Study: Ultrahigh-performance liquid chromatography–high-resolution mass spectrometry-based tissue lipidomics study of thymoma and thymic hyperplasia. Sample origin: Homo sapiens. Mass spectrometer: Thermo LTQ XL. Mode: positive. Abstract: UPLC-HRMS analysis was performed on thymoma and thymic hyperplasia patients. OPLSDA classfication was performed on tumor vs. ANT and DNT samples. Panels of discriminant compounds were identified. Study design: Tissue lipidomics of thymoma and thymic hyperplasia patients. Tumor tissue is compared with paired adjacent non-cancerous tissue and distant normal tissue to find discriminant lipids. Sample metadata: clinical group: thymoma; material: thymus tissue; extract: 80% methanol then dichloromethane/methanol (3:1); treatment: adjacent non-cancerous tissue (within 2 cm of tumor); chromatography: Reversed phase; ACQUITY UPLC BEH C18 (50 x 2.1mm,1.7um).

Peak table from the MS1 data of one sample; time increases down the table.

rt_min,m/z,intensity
8.86,850.534,1.3e4
8.86,801.565,1.2e4
8.86,731.668,4.7e3
8.86,731.547,4.3e3
8.86,918.522,3.4e3
8.86,890.528,3.4e3
8.86,772.521,2.9e3
8.86,731.688,2.7e3
8.88,196.766,1.1e4
8.88,757.552,8.3e3
8.88,734.662,7.7e3
8.88,734.474,6.8e3
8.88,753.585,6.7e3
8.88,734.456,5.1e3
8.88,984.512,3.9e3
8.89,768.549,2.1e4
8.89,734.693,4.7e3
8.89,851.623,3.6e3
8.89,745.064,3.5e3
8.89,198.646,3.3e3
8.89,144.065,3.1e3
8.89,182.904,2.8e3
8.91,792.551,3.7e4
8.91,734.635,1.1e4
8.91,734.437,4.3e3
8.91,759.071,3.9e3
8.93,761.553,2.1e4
8.93,760.505,1.2e4
8.93,760.531,1.2e4
8.93,196.769,1.1e4
8.93,760.486,1.1e4
8.93,731.576,1.0e4
8.93,731.636,9.5e3
8.93,198.649,6.7e3
8.93,761.691,4.9e3
8.93,735.500,4.4e3
8.93,839.559,3.7e3
8.93,731.674,2.9e3
8.94,760.611,4.5e4
8.94,760.551,4.4e4
8.94,735.554,1.6e4
8.94,769.553,1.1e4
8.96,196.771,9.5e3
8.96,848.556,5.7e3
8.96,734.500,4.8e3
8.96,798.538,3.2e3
8.98,876.550,1.5e4
8.98,944.539,6.9e3
8.98,916.544,5.6e3
8.98,429.307,4.6e3
8.98,760.824,3.6e3
8.98,760.309,3.2e3
8.98,609.591,3.1e3
8.98,760.326,2.9e3
8.98,939.618,2.8e3
8.99,782.564,2.7e4
8.99,190.148,1.1e4
8.99,283.741,9.6e3
8.99,794.602,7.8e3
8.99,763.608,6.3e3
8.99,731.578,6.1e3
8.99,794.567,5.7e3
8.99,198.652,5.6e3
8.99,761.486,5.6e3
8.99,1010.530,4.3e3
8.99,760.868,4.0e3
8.99,618.198,3.9e3
8.99,758.073,3.0e3
8.99,196.689,2.8e3
9.01,810.569,1.6e4
9.01,810.639,1.3e4
9.01,926.566,5.5e3
9.01,190.399,5.2e3
9.01,760.881,3.9e3
9.01,771.573,3.8e3
9.01,759.581,3.0e3
9.01,849.560,2.9e3
9.03,760.664,1.4e4
9.03,564.532,8.0e3
9.03,760.469,6.8e3
9.03,794.613,4.8e3
9.03,999.286,3.1e3
9.03,813.546,2.9e3
9.04,760.639,2.0e4
9.04,273.493,7.6e3
9.04,832.578,6.8e3
9.04,760.697,6.7e3
9.04,198.655,6.3e3
9.04,877.553,6.2e3
9.04,202.652,4.5e3
9.04,795.567,3.5e3
9.04,965.936,3.4e3
9.04,760.319,3.1e3
9.04,760.844,3.1e3
9.04,227.164,2.8e3
9.06,760.631,2.3e4
9.06,760.531,1.9e4
9.06,761.656,1.0e4
9.06,761.515,6.3e3
9.06,198.660,4.1e3
9.06,784.569,3.7e3
9.06,761.488,3.1e3
9.06,760.802,2.9e3
9.08,811.634,6.4e3
9.08,811.563,6.0e3
9.08,198.657,5.8e3
9.08,180.080,3.7e3
9.08,613.182,2.8e3
9.09,757.622,5.4e4
9.09,639.493,5.1e3
9.09,760.350,3.3e3
9.11,783.634,1.2e4
9.11,797.621,2.9e3
9.11,655.468,2.9e3
9.13,760.531,1.0e4
9.13,810.541,4.6e3
9.13,998.284,3.5e3
9.13,811.660,3.4e3
9.13,796.619,3.3e3
9.14,196.760,8.1e3
9.14,810.715,3.5e3
9.14,429.316,3.4e3
9.16,663.450,2.8e3
9.20,812.629,4.1e3
9.20,702.541,3.9e3
9.21,196.764,7.6e3
9.23,827.624,3.8e3
9.25,550.553,1.3e4
9.25,809.650,1.1e4
9.25,566.548,1.0e4
9.27,145.169,6.8e4
9.27,636.554,8.7e3
9.27,582.580,4.8e3
9.27,670.184,4.0e3
9.34,736.541,3.8e3
9.36,113.107,6.9e4
9.36,145.169,6.9e4
9.38,159.149,2.8e3
9.43,582.591,2.0e4
9.45,813.616,3.1e4
9.45,786.567,2.7e4
9.45,787.631,1.3e4
9.45,537.533,8.6e3
9.45,787.526,6.3e3
9.45,786.455,4.5e3
9.45,786.445,4.2e3
9.45,693.524,3.8e3
9.45,786.801,3.0e3
9.47,786.731,4.5e3
9.47,787.695,3.0e3
9.47,429.323,2.9e3
9.49,786.556,1.9e4
9.49,786.658,1.5e4
9.49,786.480,5.0e3
9.49,787.494,2.9e3
9.50,808.578,1.6e4
9.50,902.566,1.2e4
9.50,814.619,7.3e3
9.50,786.927,3.0e3
9.50,787.712,2.9e3
9.52,787.578,1.6e4
9.52,840.571,1.4e4
9.52,692.520,1.0e4
9.52,196.652,7.9e3
9.52,196.765,7.7e3
9.52,196.903,3.7e3
9.52,970.553,3.3e3
9.52,786.375,3.0e3
9.52,260.222,2.8e3
9.54,787.664,8.1e3
9.54,592.564,4.3e3
9.54,942.557,3.0e3
9.56,786.683,7.6e3
9.56,682.361,4.5e3
9.56,786.823,4.1e3
9.56,874.571,4.0e3
9.56,786.389,3.9e3
9.58,787.568,1.3e4
9.58,786.472,5.3e3
9.58,1036.547,4.1e3
9.59,786.530,1.1e4
9.61,786.578,4.0e4
9.61,786.628,2.7e4
9.61,196.762,7.4e3
9.61,273.493,5.1e3
9.61,198.649,4.2e3
9.61,787.685,2.9e3
9.61,429.309,2.9e3
9.63,965.947,2.7e3
9.65,768.579,6.4e3
9.65,790.531,5.6e3
9.65,728.601,3.8e3
9.65,769.535,3.5e3
9.65,600.517,3.4e3
9.66,540.533,7.8e3
9.66,841.575,7.7e3
9.66,550.626,6.2e3
9.68,660.554,1.0e4
9.68,750.599,6.3e3
9.70,145.169,6.5e4
